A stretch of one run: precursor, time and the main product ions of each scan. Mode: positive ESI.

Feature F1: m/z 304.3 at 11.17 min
304.3	100
122.1	14
304.2	13
103.6	11
156.7	11
165.5	9
220.0	9
76.7	9
126.5	9
243.1	9
266.4	9
259.6	9
263.0	9
86.5	8
254.9	8
104.6	8
247.8	8
120.1	8

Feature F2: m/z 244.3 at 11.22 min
244.3	100
242.3	15
244.2	3
100.3	3
152.5	3
225.1	3
47.9	3
203.0	3
51.4	3
64.6	3
50.1	3
131.2	3
134.0	3
161.8	3
242.5	3
244.2	3
146.4	3
199.0	3

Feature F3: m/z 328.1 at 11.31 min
328.1	100
268.1	42
310.6	40
310.1	31
238.1	24
298.1	22
298.6	20
268.6	18
289.1	16
275.6	15
227.1	15
287.1	14
280.6	13
257.1	13
311.1	12
287.6	11
250.1	10
328.2	10

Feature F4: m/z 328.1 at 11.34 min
328.1	100
310.1	84
298.1	84
238.1	33
287.1	32
298.6	31
310.6	30
259.1	25
257.1	22
268.1	19
287.6	18
245.1	17
257.6	17
268.6	16
299.1	16
239.1	15
311.1	14
215.1	14

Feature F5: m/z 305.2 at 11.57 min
305.2	100
245.9	13
263.9	12
222.0	9
209.1	9
145.0	9
305.3	9
236.0	8
258.9	8
302.9	8
248.1	7
128.9	7
285.1	7
303.3	7
168.6	7
258.0	7
304.9	7
159.1	6

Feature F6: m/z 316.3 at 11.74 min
316.3	100
247.9	7
211.4	6
288.1	6
200.9	6
316.1	6
106.1	6
164.3	6
254.4	6
268.1	6
182.9	5
314.3	5
144.0	5
304.1	5
203.8	5
249.8	5
316.2	5
225.0	5

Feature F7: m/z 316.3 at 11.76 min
316.3	100
106.1	13
275.1	7
190.9	7
243.1	7
169.5	6
238.9	6
250.7	6
212.3	6
155.1	6
211.1	6
178.4	6
231.1	6
114.0	6
156.9	6
299.6	6
143.0	5
274.3	5

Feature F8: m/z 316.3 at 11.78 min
316.3	100
131.0	7
112.8	7
45.8	6
271.1	6
191.8	5
274.6	5
300.3	5
78.0	5
131.0	5
270.4	5
251.0	5
309.9	5
255.1	5
280.8	5
312.0	5
110.2	5
139.1	5

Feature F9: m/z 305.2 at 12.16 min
305.2	100
112.3	11
304.9	10
305.0	10
281.8	9
233.3	9
173.0	9
257.6	9
126.3	9
209.2	9
220.9	8
213.1	8
237.9	8
131.5	8
51.6	8
66.9	7
190.9	7
227.9	7

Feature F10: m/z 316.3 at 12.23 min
316.3	100
314.3	11
296.3	10
228.0	5
225.6	4
275.3	4
297.3	4
265.1	4
314.7	4
109.4	4
106.1	4
167.1	4
273.9	4
254.5	3
271.6	3
170.0	3
250.0	3
258.6	3

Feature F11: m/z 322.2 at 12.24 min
322.2	100
230.7	41
175.3	39
257.8	31
301.0	31
161.0	29
167.7	29
88.0	28
287.9	28
107.7	27
101.7	27
97.5	26
204.2	26
261.9	26
290.1	25
277.1	25
208.9	23
235.2	23

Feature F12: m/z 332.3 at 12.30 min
332.3	100
330.3	10
225.5	10
45.4	9
231.9	8
208.0	8
231.1	8
328.5	8
284.3	7
265.1	7
160.7	7
104.5	7
303.9	7
275.9	7
283.0	7
308.9	7
316.4	7
180.2	6

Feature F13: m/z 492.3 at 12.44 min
184.1	100
492.3	20
99.0	9
123.6	9
184.0	9
423.9	8
220.2	8
250.2	8
464.2	8
459.4	7
115.0	7
421.1	7
310.9	7
355.2	7
372.2	7
407.8	7
269.1	7
319.2	7

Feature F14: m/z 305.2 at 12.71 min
305.2	100
214.1	10
97.9	9
283.2	9
279.1	8
233.1	7
267.8	7
305.2	6
179.7	6
280.9	6
207.1	6
286.9	6

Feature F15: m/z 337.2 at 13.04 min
337.2	100
239.2	10
319.2	6
243.0	5
245.1	4
280.9	4
322.8	4
85.7	4
305.4	4
207.1	4
102.3	3
278.1	3
79.8	3
288.6	3
271.0	3
221.9	3
273.3	3
304.6	3

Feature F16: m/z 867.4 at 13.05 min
453.2	100
454.2	22
455.2	20
270.1	6
268.1	5
457.2	4
621.8	4
253.8	4
848.5	4
244.5	4
770.9	4
795.9	4
429.6	4
456.2	4
444.6	4
453.1	4
495.9	4
238.4	4

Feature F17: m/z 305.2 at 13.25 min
305.2	100
305.2	11
132.0	8
107.3	8
245.9	8
93.4	8
111.2	7
145.3	7
230.2	7
281.8	7
229.0	7
281.9	7
194.9	7
134.2	6
237.9	6
255.0	6
305.3	6
250.7	6

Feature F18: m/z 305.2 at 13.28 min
305.2	100
281.9	10
162.9	9
195.0	9
123.6	9
294.9	8
264.9	8
220.2	7
280.9	7
139.0	7
201.1	7
278.9	7
245.9	6
297.4	6
86.9	6
242.2	6
161.9	6
303.2	6

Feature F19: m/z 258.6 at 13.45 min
193.0	100
248.9	72
170.2	69
103.3	67
136.9	67
122.2	60
209.5	59
258.6	59
131.3	58
168.6	58
233.9	53
257.1	53
176.1	52
182.3	49
169.8	48
217.1	47
239.1	47
98.2	46

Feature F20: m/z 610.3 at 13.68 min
542.3	100
543.3	30
337.3	29
483.2	16
147.0	14
338.3	12
544.3	11
202.5	11
551.0	10
396.0	9
359.3	8
49.8	8
228.1	8
264.5	8
47.2	8
111.1	8
539.8	8
610.3	8

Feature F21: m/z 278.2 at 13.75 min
278.2	100
240.1	37
157.5	22
140.0	18
166.5	17
270.6	16
181.0	15
165.9	14
184.1	11
195.9	10
204.9	10
218.4	10
252.1	9
104.1	9
164.2	9
251.6	9
112.8	9
131.5	9

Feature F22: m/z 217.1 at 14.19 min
217.1	100
168.0	8
171.5	8
156.1	7
117.5	7
101.6	7
203.6	7
135.9	6
143.1	6
63.1	6
217.2	6
64.5	6
91.5	5
123.7	5
174.1	5
144.1	5
168.4	5
119.1	5

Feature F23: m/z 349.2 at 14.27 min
349.2	100
232.6	14
283.9	12
181.0	11
236.5	10
310.2	10
347.2	9
349.3	9
190.2	9
313.2	9
168.2	9
314.5	8
349.4	8
258.9	8
333.3	8
347.2	6

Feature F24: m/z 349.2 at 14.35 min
349.2	100
282.9	11
97.3	11
50.4	9
347.2	8
249.1	8
261.2	8
329.3	7
176.1	6

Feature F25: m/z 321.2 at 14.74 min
321.2	100
179.1	38
180.1	8
239.7	6
177.4	5
224.0	5
61.5	5
124.1	5
268.2	5
294.2	5
54.7	5
80.0	5
110.1	5
139.1	5
47.9	5
303.2	5
321.3	5
137.1	4

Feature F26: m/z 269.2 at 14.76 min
269.2	100
159.0	10
128.9	7
160.1	6
230.3	6
124.1	6
107.5	6
125.1	6
225.1	5
65.3	5
110.1	5
205.0	5
267.3	5
164.0	5
262.9	5
245.6	5
267.2	5
268.9	5

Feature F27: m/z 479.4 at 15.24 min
479.4	100
461.4	55
321.3	30
421.4	28
462.4	25
80.3	11
423.4	10
278.2	10
139.1	10
421.3	9
185.6	9
225.1	9
329.0	9
390.6	9
460.6	9
463.4	9
476.3	8
142.6	8

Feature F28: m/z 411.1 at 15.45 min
411.1	100
224.0	5
167.7	5
81.5	5
301.9	5
393.2	5
317.0	4
199.8	4
223.1	4
370.9	4
155.0	4
301.1	4
308.2	4
411.2	4
408.7	4
331.8	4
138.8	4
141.8	4

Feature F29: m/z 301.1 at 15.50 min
301.1	100
299.1	11
281.0	8
265.0	3
283.0	3
267.0	3
284.1	2
245.1	2
301.1	2
90.5	2
185.2	2
210.3	2
221.9	2
84.8	2
224.4	1
91.6	1
187.9	1
285.1	1

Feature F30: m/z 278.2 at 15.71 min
278.2	100
149.0	68
140.0	24
55.1	11
173.1	10
68.5	10
109.9	9
139.3	9
150.0	8
243.8	8
277.9	8
106.6	8
219.5	8
239.2	8
213.2	8
73.4	8
142.1	8
223.5	8

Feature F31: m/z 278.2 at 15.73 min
278.2	100
149.0	37
162.1	13
91.3	10
76.2	10
206.0	10
77.4	10
123.1	9
113.9	9
237.0	9
111.2	9
120.0	9
142.0	9
205.4	8
194.5	8
125.6	8
183.9	8
278.1	8

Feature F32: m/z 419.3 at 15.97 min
419.3	100
352.4	5
273.4	5
185.4	5
417.3	5
354.1	4
248.4	4
229.6	4
351.5	4
111.3	4
353.2	4
417.3	4
233.9	4
292.1	4
398.1	4
150.0	4
235.2	4
266.3	4

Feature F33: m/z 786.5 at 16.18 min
184.1	100
786.5	39
786.6	21
352.2	18
138.0	12
113.6	11
176.0	11
68.5	11
784.5	11
600.5	10
165.1	9
172.9	9
551.1	9
103.3	9
125.0	9
185.1	9
323.2	9
455.3	8

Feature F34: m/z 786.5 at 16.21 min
184.1	100
786.5	59
185.1	11
99.0	9
159.4	9
738.2	9
124.9	8
343.2	8
480.1	8
600.5	8
227.0	8
84.0	8
375.2	8
599.5	8
186.1	7
323.1	7
424.8	7
104.1	7

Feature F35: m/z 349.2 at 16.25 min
349.2	100
209.8	6
320.1	6
214.9	5
342.5	5
90.8	4
219.6	4
202.8	4
280.7	4
347.2	4
177.0	4
227.0	4
307.3	4
282.0	4
48.9	4
284.8	4
306.1	4
347.2	4

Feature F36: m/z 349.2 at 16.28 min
349.2	100
278.2	11
65.6	8
349.1	8
155.4	7
349.1	7
90.0	7
215.1	7
267.7	7
288.6	6
305.0	6
243.3	6
230.8	6
268.7	6
349.1	6
183.8	6
113.6	5
63.3	5

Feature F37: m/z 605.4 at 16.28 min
605.4	100
173.1	21
131.0	12
490.9	12
278.9	10
459.1	10
582.9	10
605.3	10
198.0	9
404.9	9
602.2	9
100.1	9
184.1	9
322.9	9
226.9	8
584.3	8
330.5	8
352.3	8

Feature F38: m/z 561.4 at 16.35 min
561.4	100
199.1	10
482.2	8
325.2	8
312.3	8
561.1	8
515.4	7
213.1	7
495.4	7
467.3	7
559.4	7
70.7	6
493.8	6
77.8	6
448.8	6
201.1	6
320.9	6
343.1	6

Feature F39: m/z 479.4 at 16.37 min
479.4	100
461.4	77
462.4	22
421.4	22
422.4	15
463.4	15
462.2	11
324.2	11
301.1	9
407.4	9
398.2	8
479.6	8
77.2	8
423.4	8
224.0	8
295.4	8
173.1	8
271.7	8

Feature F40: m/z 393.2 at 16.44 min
393.2	100
391.2	24
125.1	13
134.1	12
221.8	12
244.4	12
207.5	11
393.3	11
155.0	11
358.8	11
264.0	10
119.1	9
391.2	9
391.6	9
126.0	9
270.9	9
271.9	9
149.0	8

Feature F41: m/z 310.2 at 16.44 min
310.2	100
198.2	73
284.3	65
261.6	59
167.0	49
126.1	48
285.3	46
135.5	45
213.7	45
253.8	45
257.9	43
194.3	42
134.0	41
109.1	40
272.9	39
163.1	36
208.6	36

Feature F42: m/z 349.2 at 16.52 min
349.2	100
309.2	17
341.1	7
307.1	6
324.0	6
164.0	6
347.2	6
292.7	5
229.8	5
240.9	5
113.0	5
349.3	4

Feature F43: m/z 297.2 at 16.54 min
297.2	100
297.2	12
159.0	11
224.9	10
147.0	10
148.5	9
187.8	8
283.2	8
297.1	8
240.7	8
129.1	7
164.0	7
238.3	7
281.2	7
281.0	7
227.0	7
163.8	7
169.2	6

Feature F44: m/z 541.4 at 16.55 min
208.0	100
337.3	65
175.0	50
444.3	45
67.2	40
268.1	40
258.0	39
50.9	38
75.9	38
498.3	38
98.8	36
128.0	33
474.2	33
123.1	31
457.2	30
198.0	30
504.3	30
48.4	29

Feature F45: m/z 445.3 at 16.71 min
377.3	100
378.3	46
443.3	12
379.3	8
247.4	6
374.3	5
67.6	5
281.1	4
173.1	4
283.8	4
362.7	4
443.2	4
443.3	4
445.3	4
87.3	4
275.3	4
50.2	4
149.1	4

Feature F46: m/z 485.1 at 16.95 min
485.1	100
482.3	9
239.4	8
441.3	8
484.9	8
358.7	7
243.2	7
275.1	7
478.5	7
482.8	7
356.7	6
392.4	6
485.3	6
481.4	6
482.4	6
465.4	6
482.5	6
229.0	6

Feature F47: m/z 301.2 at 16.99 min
301.2	100
301.1	45
109.7	10
200.9	10
199.4	9
259.1	9
102.4	8
125.1	8
133.1	8
225.1	8
137.8	7
189.0	7
301.3	7
113.2	7
223.8	7
121.1	6

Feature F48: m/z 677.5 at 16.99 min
323.2	100
324.2	27
377.3	12
677.4	8
63.6	5
325.2	5
239.7	5
421.2	5
125.1	5
545.1	5
183.0	4
323.0	4
397.1	4
262.2	4
312.3	4
322.7	4
226.7	4
377.2	4

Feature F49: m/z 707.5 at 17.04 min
707.5	100
284.5	10
637.9	10
705.9	10
199.0	9
252.8	9
413.2	9
442.3	9
253.1	8
365.3	8
268.2	8
662.5	8
159.0	7
563.5	7
704.5	7
359.3	7
705.5	7
130.0	7

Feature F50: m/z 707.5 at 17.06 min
707.5	100
664.5	10
405.1	9
705.5	9
233.0	9
704.5	9
133.0	8
685.2	8
615.3	8
227.0	8
315.1	8
432.9	8
441.3	8
399.2	7
472.1	7
707.3	7
427.3	7
519.3	7

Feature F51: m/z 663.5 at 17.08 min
663.5	100
226.9	5
362.9	5
502.8	5
100.2	5
310.0	4
410.9	4
381.2	4
61.6	4
335.3	4
609.0	4
459.2	4
524.8	4
354.7	4
523.4	4
564.8	4
374.0	3
377.3	3

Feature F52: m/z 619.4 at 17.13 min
619.4	100
173.1	13
265.7	12
337.3	10
557.4	10
263.3	9
367.1	9
470.9	9
173.1	9
245.2	9
258.9	8
258.9	8
471.3	8
619.5	8
418.6	8
281.7	8
619.4	8
455.3	8

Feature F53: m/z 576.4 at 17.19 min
576.4	100
226.9	18
330.2	12
367.6	10
381.2	10
388.0	10
574.6	10
383.1	9
370.1	9
470.0	9
515.2	9
573.4	9
223.2	9
162.9	9
430.9	8
442.4	8
512.6	8
574.3	8

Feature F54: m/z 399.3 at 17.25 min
399.3	100
397.3	15
399.2	15
130.0	11
285.1	11
312.1	10
261.1	9
331.2	9
276.8	9
239.2	9
399.1	9
88.7	8
159.0	8
318.3	8
302.2	8
311.5	8
137.1	8
357.1	8

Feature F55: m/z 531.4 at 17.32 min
531.4	100
529.5	4
255.3	3
527.8	3
362.9	3
227.0	3
480.7	3
503.6	3
300.1	3
95.9	3
528.3	3
531.8	3
159.0	3
266.0	3
329.2	3
363.9	3
412.9	3
441.5	3

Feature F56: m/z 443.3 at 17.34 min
443.3	100
441.3	16
189.2	4
149.9	3
334.7	3
147.5	3
353.0	3
435.0	3
116.3	3
228.1	3
365.5	3
441.8	3
170.7	3
176.6	3
409.9	3
141.2	2
226.9	2
284.8	2

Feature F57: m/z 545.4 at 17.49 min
545.4	100
527.1	12
45.9	11
302.9	11
525.4	11
304.9	10
362.2	10
244.2	10
145.5	9
442.3	9
327.3	9
208.0	8
301.1	8
375.0	8
445.3	8
152.4	8
377.3	8
337.3	8

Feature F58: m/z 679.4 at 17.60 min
679.4	100
677.4	38
226.9	13
362.9	12
672.8	11
401.2	10
675.5	10
679.5	10
74.1	10
546.2	9
315.9	9
348.5	8
164.0	8
266.0	8
610.4	8
159.0	8
184.9	8
371.2	8

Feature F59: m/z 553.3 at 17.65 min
553.3	100
551.6	10
287.2	8
545.9	8
460.3	8
201.0	7
420.2	7
553.0	7
320.1	7
420.9	7
219.2	7
225.1	7
226.9	6
416.2	6
551.6	6
553.5	6
316.1	6
419.2	6

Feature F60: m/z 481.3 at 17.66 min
481.3	100
479.4	35
461.4	28
125.1	13
481.4	12
321.3	11
355.2	11
421.4	10
462.4	10
375.4	9
169.1	8
381.2	8
281.9	8
212.2	7
275.2	7
301.2	7
298.9	7
406.5	7

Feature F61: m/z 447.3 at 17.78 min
379.3	100
380.3	30
445.3	17
447.3	15
381.3	14
277.2	10
291.2	8
292.2	8
229.2	8
227.0	8
243.9	8
177.1	7
377.3	7
89.8	7
403.3	7
344.5	7
445.2	7
400.2	6

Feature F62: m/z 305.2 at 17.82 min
305.2	100
303.2	17
298.3	4
149.0	3
303.0	2
181.7	2
264.9	2
304.9	2
104.0	2
193.1	2
279.8	2
305.1	2
185.4	2
82.0	2
98.5	2
232.2	2
83.8	2
207.3	2

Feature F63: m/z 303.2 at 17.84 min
303.2	100
302.9	4
303.1	4
161.7	3
208.8	3
279.8	3
300.1	3
272.5	3
250.9	3
268.1	3
303.1	3
58.5	3
281.3	3
284.2	3
115.4	3
143.1	3
181.1	3
200.1	3

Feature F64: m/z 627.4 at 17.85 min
325.2	100
627.4	72
326.2	20
351.2	9
625.4	6
625.6	6
625.3	5
619.8	5
624.6	4
149.1	4
517.4	4
205.0	4
125.3	4
291.2	4
254.6	4
135.7	4
328.0	4
244.6	3

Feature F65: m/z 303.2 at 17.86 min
303.2	100
301.1	5
302.9	4
303.1	3
63.9	3
88.2	2
222.2	2
227.5	2
233.1	2
237.5	2
256.6	2
149.1	2
179.4	2
114.6	2
171.2	2
90.8	2
149.0	2
137.9	2

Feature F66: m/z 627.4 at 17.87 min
627.4	100
325.2	86
326.2	34
624.6	18
625.6	9
217.1	9
340.4	8
313.3	7
341.3	7
325.0	7
81.0	6
327.2	6
373.2	6
570.1	6
340.2	5
625.4	5
181.2	5
346.2	5

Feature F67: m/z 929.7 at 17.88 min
325.2	100
929.6	30
926.8	9
327.2	8
278.2	7
114.5	7
240.2	6
326.2	6
327.1	6
591.5	6
217.5	6
173.1	6
383.2	6
572.6	6
56.4	6
907.8	6
630.2	5
426.2	5

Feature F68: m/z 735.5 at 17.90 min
735.5	100
455.3	12
325.2	11
706.3	10
669.2	10
245.2	10
113.1	9
484.1	9
217.1	9
437.2	9
651.1	9
288.2	9
440.3	9
588.6	9
733.6	8
175.1	8
227.0	8
362.9	8

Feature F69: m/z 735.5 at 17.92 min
735.5	100
733.4	14
733.7	12
283.9	10
325.2	9
350.3	8
722.6	8
362.9	8
324.6	8
696.7	8
59.6	7
333.3	7
378.3	7
461.2	7
301.1	7
303.2	7
472.4	7
643.4	7

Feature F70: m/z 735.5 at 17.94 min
735.5	100
597.2	16
325.2	15
159.0	13
371.2	13
266.0	11
327.9	11
330.2	11
591.5	11
646.9	11
733.5	11
517.4	11
356.3	10
226.9	10
227.0	10
441.2	10
184.0	10
324.3	10

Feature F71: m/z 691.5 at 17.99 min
691.5	100
549.5	11
551.5	8
691.6	8
688.4	8
240.2	7
689.7	7
281.0	6
226.9	6
378.2	6
550.5	6
604.5	6
689.1	6
116.4	6
109.1	6
128.4	6
335.3	6
360.4	6

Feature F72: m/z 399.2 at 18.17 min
399.2	100
397.3	7
283.3	5
184.4	4
352.4	4
243.1	4
357.1	4
227.0	3
385.2	3
240.9	3
186.1	3
358.1	3
397.7	3
178.1	3
179.0	3
350.0	3
367.8	3
384.3	3

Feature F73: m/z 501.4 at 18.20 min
501.4	100
226.9	28
165.0	8
498.3	8
160.0	8
122.1	7
73.1	7
359.7	7
362.9	7
485.0	7
363.3	7
297.2	7
62.3	6
158.1	6
117.4	6
487.4	6
405.1	6
389.8	6

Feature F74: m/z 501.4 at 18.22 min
501.4	100
499.4	13
226.9	12
499.3	8
499.4	6
498.6	6
61.9	5
478.9	5
77.8	5
205.1	5
415.3	5
437.2	5
454.8	5
429.5	4
228.0	4
501.5	4
442.4	4
291.0	4

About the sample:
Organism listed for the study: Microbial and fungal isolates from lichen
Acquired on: maXis
Sample: material: agar culture extract
Data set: Lichen isolates
